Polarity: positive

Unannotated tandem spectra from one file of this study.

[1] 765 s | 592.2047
strong [above 20% of base peak]:
592.2062 / 268.1047 / 136.0589
weak [below 20%]:
590.3507 / 460.1766 / 430.1530 / 430.1210 / 289.0931 / 268.0794 / 145.0462 / 127.0395 / 85.0198

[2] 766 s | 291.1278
strong [above 20% of base peak]:
175.1181 / 159.0279 / 70.0653
weak [below 20%]:
214.0710 / 196.0574 / 144.9245 / 134.0424 / 130.0979 / 116.0727 / 115.0849 / 112.0861 / 95.0639 / 71.0503 / 57.0711

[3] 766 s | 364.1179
strong [above 20% of base peak]:
319.0794 / 305.0722 / 301.2767 / 268.0901 / 216.0533 / 172.0642 / 132.1014 / 103.0355

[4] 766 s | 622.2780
strong [above 20% of base peak]:
613.1947 / 542.2243 / 280.0919 / 280.0707 / 200.0411

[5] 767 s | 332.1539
strong [above 20% of base peak]:
207.0331 / 149.0605 / 98.9836
weak [below 20%]:
273.1282 / 223.0605 / 175.1164 / 158.0496 / 155.0816 / 130.0468 / 129.0490 / 116.0652 / 91.0521 / 75.0386 / 46.0650

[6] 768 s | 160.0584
strong [above 20% of base peak]:
58.0664 / 45.0313 / 43.0165

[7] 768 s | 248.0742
strong [above 20% of base peak]:
124.0752 / 87.0430
weak [below 20%]:
188.0894 / 188.0529 / 170.0764 / 159.1006 / 152.0709 / 114.0491 / 100.0752 / 85.0263 / 81.0690 / 78.0253

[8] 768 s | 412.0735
strong [above 20% of base peak]:
412.0768 / 355.0517 / 282.0530 / 248.0638
weak [below 20%]:
394.0462 / 371.9500 / 355.0306 / 337.0433 / 323.9544 / 271.0479 / 246.9340 / 231.0838 / 125.0928

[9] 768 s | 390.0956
strong [above 20% of base peak]:
355.0652 / 269.0611 / 266.9966 / 228.0364 / 155.0328 / 151.0452 / 131.0614 / 129.0522 / 127.0300 / 123.0539 / 73.0447 / 59.0603
weak [below 20%]:
110.0609 / 46.0612

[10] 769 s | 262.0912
strong [above 20% of base peak]:
233.1955 / 174.0766 / 170.0783 / 156.0649 / 152.0709 / 138.0525 / 128.0724 / 110.0579 / 87.0443 / 82.0635 / 46.0650
weak [below 20%]:
152.0657 / 115.0429 / 86.0577

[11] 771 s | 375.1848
strong [above 20% of base peak]:
318.1684 / 252.1343 / 244.1336 / 226.1062 / 209.0885 / 178.0726 / 144.9261 / 130.0834 / 116.0439 / 87.0442 / 84.0756 / 72.0434 / 59.0581

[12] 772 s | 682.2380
strong [above 20% of base peak]:
163.0597 / 161.0455
weak [below 20%]:
325.1065 / 323.0964 / 289.0905 / 145.0494 / 143.0360 / 143.0209 / 115.0367 / 97.0269

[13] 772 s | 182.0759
strong [above 20% of base peak]:
137.0539 / 97.0491
weak [below 20%]:
123.0274 / 112.0609 / 98.0328 / 95.0612 / 95.0325 / 86.0330 / 85.0496 / 70.0372 / 69.0057 / 68.0245 / 59.0474 / 43.0293

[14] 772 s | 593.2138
strong [above 20% of base peak]:
593.2205
weak [below 20%]:
447.1536 / 431.1719

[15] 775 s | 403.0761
strong [above 20% of base peak]:
282.0435 / 245.9782 / 192.0419 / 168.0099 / 162.0225 / 156.0805 / 155.0221 / 144.0056 / 142.0279 / 141.1066 / 113.0266 / 110.0725 / 88.0245 / 59.0570

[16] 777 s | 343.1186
strong [above 20% of base peak]:
325.2104 / 298.2901 / 260.8891 / 245.0771 / 240.2373 / 237.1469 / 214.0506 / 175.1052 / 101.0203 / 101.0161 / 71.0859 / 59.0624

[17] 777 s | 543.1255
strong [above 20% of base peak]:
543.1325 / 381.0679
weak [below 20%]:
527.1485 / 525.1568 / 365.1023 / 248.1037

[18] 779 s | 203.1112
strong [above 20% of base peak]:
175.0644 / 158.0530 / 153.1330 / 132.0733 / 128.9294 / 121.0439 / 116.0153 / 110.0564 / 105.0625 / 101.0555 / 98.0355 / 95.0475 / 83.0870 / 70.0630

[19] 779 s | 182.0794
strong [above 20% of base peak]:
97.0493
weak [below 20%]:
166.9846 / 137.0541 / 123.0307 / 112.0611 / 98.0342 / 95.0655 / 95.0340 / 86.0344 / 85.0497 / 83.0794 / 68.0223 / 55.0298 / 43.0285

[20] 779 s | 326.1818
strong [above 20% of base peak]:
267.1020 / 239.1103 / 193.1088 / 178.0972 / 166.0920
weak [below 20%]:
252.1190 / 239.1017 / 226.1487 / 216.1120 / 199.0425 / 160.0592 / 142.0966 / 89.0581 / 43.0164

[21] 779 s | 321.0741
strong [above 20% of base peak]:
321.0703 / 275.0627 / 216.0295 / 181.0067 / 163.0545 / 155.0188 / 146.0210 / 129.0617 / 113.0252 / 105.0008 / 86.9906 / 59.0625
weak [below 20%]:
119.0109 / 85.0315

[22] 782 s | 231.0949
strong [above 20% of base peak]:
70.0653
weak [below 20%]:
77.0396

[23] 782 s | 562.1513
strong [above 20% of base peak]:
336.1477 / 204.0866 / 133.0617
weak [below 20%]:
562.1485 / 464.1811 / 446.1632 / 419.8324 / 318.1185 / 314.1157 / 227.1114 / 186.0709 / 177.1081 / 126.0611 / 104.9877

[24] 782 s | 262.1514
strong [above 20% of base peak]:
152.0705 / 138.0538 / 110.0577 / 88.0415 / 87.0454 / 82.0658 / 60.0561 / 46.0640
weak [below 20%]:
116.0710 / 86.0588 / 84.0473 / 72.0826 / 70.0640 / 43.0154

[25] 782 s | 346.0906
strong [above 20% of base peak]:
174.0781 / 114.0548 / 98.9834
weak [below 20%]:
176.9903 / 176.9828 / 174.9880 / 168.0280 / 156.0646 / 139.0181 / 128.0690 / 119.0366 / 102.0902 / 82.0671 / 77.0173

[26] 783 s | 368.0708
strong [above 20% of base peak]:
196.0593 / 194.9981 / 149.0227 / 46.0650
weak [below 20%]:
268.1113 / 238.0332 / 232.0741 / 209.1290 / 185.0829 / 174.0709 / 166.9317 / 144.9245

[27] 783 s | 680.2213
strong [above 20% of base peak]:
320.1005 / 158.0459 / 148.0602 / 88.0377
weak [below 20%]:
525.1662 / 338.1205 / 325.1066 / 320.0854 / 176.0549 / 161.0384 / 145.0546 / 145.0444 / 88.0311 / 84.0474

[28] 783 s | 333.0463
strong [above 20% of base peak]:
315.1259 / 275.1043 / 207.0309 / 196.1143 / 178.0727 / 169.1027 / 161.9600 / 136.0621 / 136.0408 / 129.1014 / 98.9849 / 82.0355 / 69.0312

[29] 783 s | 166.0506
strong [above 20% of base peak]:
148.0345 / 120.0765 / 102.0109 / 83.9946 / 82.9948 / 74.0236 / 67.0262

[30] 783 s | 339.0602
strong [above 20% of base peak]:
230.0462 / 210.0163 / 174.0134 / 161.0079 / 146.0173
weak [below 20%]:
275.0482 / 240.9353 / 200.1082 / 166.0627 / 154.0837 / 146.0088 / 123.0801 / 107.0472 / 98.0242

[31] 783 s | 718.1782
strong [above 20% of base peak]:
673.1667 / 673.1413
weak [below 20%]:
718.1681 / 690.6718 / 643.1420 / 549.9532 / 331.1565

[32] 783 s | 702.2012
strong [above 20% of base peak]:
657.1804
weak [below 20%]:
702.1991 / 655.1036

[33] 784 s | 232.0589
strong [above 20% of base peak]:
218.0525 / 173.0786 / 168.0646 / 165.0667 / 140.0306 / 136.0163 / 122.0243 / 114.0520 / 94.0641 / 94.0627 / 70.0630 / 67.0516

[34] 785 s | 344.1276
strong [above 20% of base peak]:
327.0725 / 98.9864
weak [below 20%]:
251.0510 / 233.0327 / 221.1206 / 215.0225 / 168.0519 / 165.0505 / 147.0516 / 136.0720 / 80.9718 / 77.0372 / 67.0539

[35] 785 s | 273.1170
strong [above 20% of base peak]:
214.0670 / 195.0688 / 179.9871 / 162.0940 / 119.0384 / 112.0891 / 109.0654 / 70.0630 / 59.0603

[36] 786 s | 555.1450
strong [above 20% of base peak]:
555.1473
weak [below 20%]:
510.1136 / 492.9000 / 386.9535 / 341.0161 / 263.1373

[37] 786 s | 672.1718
strong [above 20% of base peak]:
672.1812
weak [below 20%]:
670.0953 / 656.2316 / 654.1886 / 654.0953 / 627.1672 / 617.9067 / 317.0787

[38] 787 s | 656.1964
strong [above 20% of base peak]:
656.1929
weak [below 20%]:
654.1392 / 636.6780 / 615.5873 / 509.1415 / 483.3456 / 356.2242 / 298.1185

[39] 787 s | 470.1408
strong [above 20% of base peak]:
453.3327 / 435.3355 / 295.0889
weak [below 20%]:
452.1508 / 408.2278 / 405.8619 / 271.0319 / 178.0522

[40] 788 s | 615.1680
strong [above 20% of base peak]:
615.1733
weak [below 20%]:
606.3715 / 479.1361 / 475.9941 / 405.9753 / 357.0427 / 283.0461

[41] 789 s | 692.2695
strong [above 20% of base peak]:
59.0614
weak [below 20%]:
671.6511

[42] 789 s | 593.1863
strong [above 20% of base peak]:
137.0440
weak [below 20%]:
532.1326 / 355.0649 / 232.0699 / 136.0605 / 94.0382

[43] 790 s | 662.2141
strong [above 20% of base peak]:
564.0500 / 542.1301 / 450.0211 / 352.0298 / 325.1173 / 320.1036 / 296.9547 / 250.0854 / 229.0672 / 176.0646 / 158.0392 / 143.0397 / 88.0340 / 76.0518

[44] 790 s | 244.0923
strong [above 20% of base peak]:
192.0729 / 180.0716 / 163.0738 / 152.0480 / 149.0533 / 140.0668 / 138.0571 / 121.0528 / 108.0390 / 95.0430 / 84.0418 / 75.0454 / 59.0576 / 46.0607

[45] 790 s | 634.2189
strong [above 20% of base peak]:
148.0588 / 85.0290
weak [below 20%]:
310.1091 / 293.0133 / 229.0650 / 211.0264 / 163.0582 / 159.9671 / 149.0213 / 145.0396 / 131.0422

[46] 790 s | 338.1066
strong [above 20% of base peak]:
280.0984 / 242.9230 / 182.0780 / 154.0803 / 127.0377 / 100.0189 / 97.0255 / 88.0758 / 85.0275 / 84.0421 / 72.0874 / 60.0442 / 57.0372 / 46.0687

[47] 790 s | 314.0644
strong [above 20% of base peak]:
174.0737 / 114.0525
weak [below 20%]:
281.0402 / 265.0144 / 156.0638 / 152.1113 / 146.0809 / 138.0976 / 137.0381 / 128.0698 / 110.0760 / 97.0274 / 87.0446 / 82.0625

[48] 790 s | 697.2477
strong [above 20% of base peak]:
338.1103 / 320.0981 / 176.0568
weak [below 20%]:
325.1143 / 325.1016 / 293.0921 / 275.0764 / 250.0894 / 158.0406 / 148.0620 / 103.0407 / 88.0390 / 88.0338 / 60.0453

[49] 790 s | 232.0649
strong [above 20% of base peak]:
192.0332 / 168.0599 / 161.0499 / 140.0346 / 140.0263 / 137.0577 / 122.0574 / 114.0480 / 93.0577 / 81.0314 / 67.0541

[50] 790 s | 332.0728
strong [above 20% of base peak]:
136.0638 / 98.9836
weak [below 20%]:
229.0605 / 223.0668 / 177.1325 / 174.0692 / 174.0581 / 166.0377 / 152.0484 / 133.1006 / 112.0594 / 87.0430 / 70.0677 / 46.0650

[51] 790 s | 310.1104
strong [above 20% of base peak]:
293.1622 / 213.1099 / 208.1347 / 183.9534 / 159.1131 / 149.0179 / 123.0773 / 103.0367 / 98.0592 / 81.0704 / 81.0678 / 70.0631 / 59.0593

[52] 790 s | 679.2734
strong [above 20% of base peak]:
338.1108 / 338.1005 / 320.1061 / 310.1140 / 148.0605 / 85.0290
weak [below 20%]:
289.0815 / 250.0765 / 163.0600 / 158.0391 / 148.0520 / 123.0586 / 88.0444 / 70.0326

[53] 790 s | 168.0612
strong [above 20% of base peak]:
122.0583 / 95.0639 / 94.0627 / 68.0499 / 45.0350
weak [below 20%]:
151.1225 / 122.0212 / 109.0624 / 89.0593 / 71.0645 / 59.0602 / 43.0541

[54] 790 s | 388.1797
strong [above 20% of base peak]:
129.0535 / 111.0459
weak [below 20%]:
152.0810 / 147.0667 / 116.0695 / 101.0582 / 89.0593 / 89.0553 / 83.0472 / 71.0846 / 71.0810 / 57.0721 / 46.0649 / 46.0621

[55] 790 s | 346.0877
strong [above 20% of base peak]:
98.9812
weak [below 20%]:
189.0919 / 176.9765 / 174.9892 / 174.0737 / 174.0626 / 170.0571 / 156.0586 / 136.0562 / 127.0416 / 114.0540 / 114.0375 / 100.9869 / 86.0528

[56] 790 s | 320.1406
strong [above 20% of base peak]:
191.0983 / 173.0970 / 164.0661 / 149.0159 / 128.0659 / 124.9908 / 111.0741 / 103.0450 / 84.0396 / 62.0597 / 46.0678 / 46.0650

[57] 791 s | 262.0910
strong [above 20% of base peak]:
152.0664 / 138.0548 / 128.0698 / 110.0584 / 88.0368 / 87.0433 / 86.0606 / 82.0637
weak [below 20%]:
184.9657 / 170.0772 / 124.0757 / 84.0413 / 45.0323 / 43.0183

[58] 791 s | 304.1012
strong [above 20% of base peak]:
111.1144 / 69.0664
weak [below 20%]:
269.0576 / 231.1723 / 212.2371 / 191.0799 / 176.9932 / 164.0866 / 141.0589 / 113.0614 / 91.0497 / 69.0279 / 57.0702 / 43.0533

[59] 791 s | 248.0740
strong [above 20% of base peak]:
156.0665 / 142.0513 / 100.0386
weak [below 20%]:
160.0591 / 137.0587 / 121.0979 / 114.0549 / 110.0622 / 110.0549 / 101.0231 / 97.0242 / 86.0589 / 84.0512 / 73.0290

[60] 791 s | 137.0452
strong [above 20% of base peak]:
120.0373 / 109.0087 / 95.0411 / 81.0642 / 78.0379 / 69.0432

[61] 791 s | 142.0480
strong [above 20% of base peak]:
96.0529 / 85.0615 / 69.0419 / 55.0163 / 42.0304

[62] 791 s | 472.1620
strong [above 20% of base peak]:
472.1634 / 455.3536 / 274.0793 / 265.0814 / 226.1464 / 148.0551 / 127.0441 / 85.0288 / 85.0237 / 46.0650

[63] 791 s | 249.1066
strong [above 20% of base peak]:
160.0563 / 157.0589 / 132.0674 / 116.0656 / 115.0583 / 100.0376 / 84.0413 / 74.0566 / 43.0174
weak [below 20%]:
138.0547 / 114.0465 / 109.0687 / 85.0473 / 70.0620

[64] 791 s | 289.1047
strong [above 20% of base peak]:
289.1069 / 157.0632
weak [below 20%]:
272.1386 / 271.0891 / 243.0868 / 203.0596 / 196.0689 / 175.1105 / 166.0934 / 87.0441 / 86.0575 / 70.0629 / 69.0346 / 68.0440

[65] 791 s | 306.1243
strong [above 20% of base peak]:
225.0886 / 179.0754 / 159.0756 / 141.0716 / 130.0531 / 130.0451 / 123.0397 / 120.0674 / 120.0597 / 101.0597 / 95.0625 / 90.0602 / 84.0448 / 60.0431

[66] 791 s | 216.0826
strong [above 20% of base peak]:
152.0689 / 128.0674 / 126.0908 / 124.0749 / 100.0736 / 98.9848 / 70.0617 / 44.0473
weak [below 20%]:
110.0474 / 107.0660 / 96.0552 / 87.0389 / 83.0600 / 46.9738

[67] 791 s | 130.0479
strong [above 20% of base peak]:
103.0568 / 84.0439 / 84.0387 / 75.0230 / 70.0620 / 67.0529 / 44.0475

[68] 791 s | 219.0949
strong [above 20% of base peak]:
84.0449
weak [below 20%]:
217.0223 / 190.1090 / 156.0667 / 142.0799 / 121.0980 / 107.0474 / 90.0497 / 72.0804 / 56.0500 / 44.0502

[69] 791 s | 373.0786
strong [above 20% of base peak]:
275.0989 / 213.1253 / 213.1151 / 183.0443 / 142.9383
weak [below 20%]:
356.1114 / 242.0423 / 181.0872 / 152.0582 / 142.0526 / 121.0065 / 98.9832 / 73.0504 / 46.0648

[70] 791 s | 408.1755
strong [above 20% of base peak]:
309.9966 / 282.0474 / 253.1190 / 230.0584 / 208.0990 / 208.0424 / 190.0809 / 180.0953 / 145.0672 / 133.0916 / 121.0353 / 89.0586 / 78.9852 / 57.0704

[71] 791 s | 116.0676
strong [above 20% of base peak]:
70.0645
weak [below 20%]:
72.0783 / 58.0622

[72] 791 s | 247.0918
strong [above 20% of base peak]:
136.0621
weak [below 20%]:
202.0757 / 183.0789 / 162.0761 / 148.0636 / 137.0670 / 119.0322 / 112.0430 / 95.0133 / 85.0276 / 83.0345

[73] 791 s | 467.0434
strong [above 20% of base peak]:
247.0948 / 247.0794 / 230.0656 / 229.0752 / 219.0955 / 179.0980 / 141.1099 / 112.0385 / 104.0312

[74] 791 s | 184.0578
strong [above 20% of base peak]:
125.0018 / 98.9835 / 86.0954 / 71.0716
weak [below 20%]:
138.0541 / 95.0612 / 82.9987 / 79.0545 / 60.0790 / 45.0359

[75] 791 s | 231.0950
strong [above 20% of base peak]:
70.0643
weak [below 20%]:
204.0655 / 140.9989 / 122.0960 / 99.0523 / 86.0592 / 80.0607 / 77.0349 / 60.0541

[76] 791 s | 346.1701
strong [above 20% of base peak]:
98.9859
weak [below 20%]:
288.0648 / 269.1288 / 252.9894 / 217.9625 / 174.9912 / 174.0702 / 163.0770 / 158.0894 / 136.0599 / 130.0382 / 100.9902 / 71.0382

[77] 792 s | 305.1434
strong [above 20% of base peak]:
200.0828 / 175.0775 / 158.0902 / 136.0573 / 130.0964 / 128.9566 / 116.0683 / 111.1171 / 104.0700 / 85.0470 / 69.0674 / 69.0336 / 59.0614 / 55.0527

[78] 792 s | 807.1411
strong [above 20% of base peak]:
687.2070 / 687.1850
weak [below 20%]:
807.1293 / 611.8228

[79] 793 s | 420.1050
strong [above 20% of base peak]:
194.0688 / 136.0588
weak [below 20%]:
402.0750 / 360.1790 / 236.0420 / 185.0829 / 140.0156 / 132.0651 / 127.1595 / 98.0298 / 74.0937 / 43.0559

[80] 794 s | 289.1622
strong [above 20% of base peak]:
272.1277 / 238.0856 / 196.0694 / 175.1128 / 158.0849 / 140.0507 / 138.0658 / 87.0535 / 70.0631
weak [below 20%]:
118.1235 / 116.0622 / 114.0716 / 110.0580 / 59.0614

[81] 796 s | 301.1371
strong [above 20% of base peak]:
144.9231 / 59.0604 / 46.0356

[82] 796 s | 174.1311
strong [above 20% of base peak]:
114.0536 / 101.0148 / 96.0444 / 70.0642 / 68.0477
weak [below 20%]:
111.0683 / 98.0606 / 97.0768 / 86.0591 / 71.0457 / 60.0541 / 43.0542 / 43.0275 / 41.0387

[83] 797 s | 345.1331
strong [above 20% of base peak]:
328.0755 / 98.9851 / 70.0666
weak [below 20%]:
301.1487 / 230.0659 / 227.0948 / 195.0357 / 174.9922 / 162.0888 / 128.9519 / 125.0694 / 86.0955 / 83.0871 / 59.0528

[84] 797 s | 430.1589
strong [above 20% of base peak]:
430.1588
weak [below 20%]:
412.1481 / 358.9026 / 341.0234 / 310.1136 / 268.1391 / 165.0396 / 111.0549 / 97.0670

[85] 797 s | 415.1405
strong [above 20% of base peak]:
397.0581 / 379.0514 / 355.1645 / 295.1168 / 267.0232 / 258.9435 / 225.0881 / 163.0665 / 128.0768 / 59.0569

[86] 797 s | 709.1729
strong [above 20% of base peak]:
705.5865 / 663.1313 / 655.4059 / 549.1351 / 513.8014 / 457.0588 / 429.0950 / 383.0752 / 327.0650 / 207.0271 / 161.0368

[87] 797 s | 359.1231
strong [above 20% of base peak]:
342.0918
weak [below 20%]:
317.0840 / 305.1025 / 221.0852 / 208.9732 / 148.0724 / 108.9058

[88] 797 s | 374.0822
strong [above 20% of base peak]:
202.0688 / 184.0568 / 114.0540
weak [below 20%]:
156.0673 / 132.0658 / 122.0574 / 115.0388 / 112.0747 / 110.0554 / 98.9812 / 86.0606 / 68.0456 / 57.0703 / 46.0623

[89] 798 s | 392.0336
strong [above 20% of base peak]:
150.0296 / 149.0228 / 124.9407 / 71.0846 / 57.0690
weak [below 20%]:
357.0527 / 320.8992 / 290.0884 / 180.0210 / 158.0442 / 142.9522 / 139.1109 / 121.0979 / 71.0823

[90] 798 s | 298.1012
strong [above 20% of base peak]:
282.0484 / 253.0798 / 199.9597 / 169.0535 / 152.0311 / 151.0485 / 151.0399 / 136.0573 / 123.0523
weak [below 20%]:
263.0551 / 179.0381 / 165.0938 / 115.0714 / 75.0264

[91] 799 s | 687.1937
strong [above 20% of base peak]:
687.1964
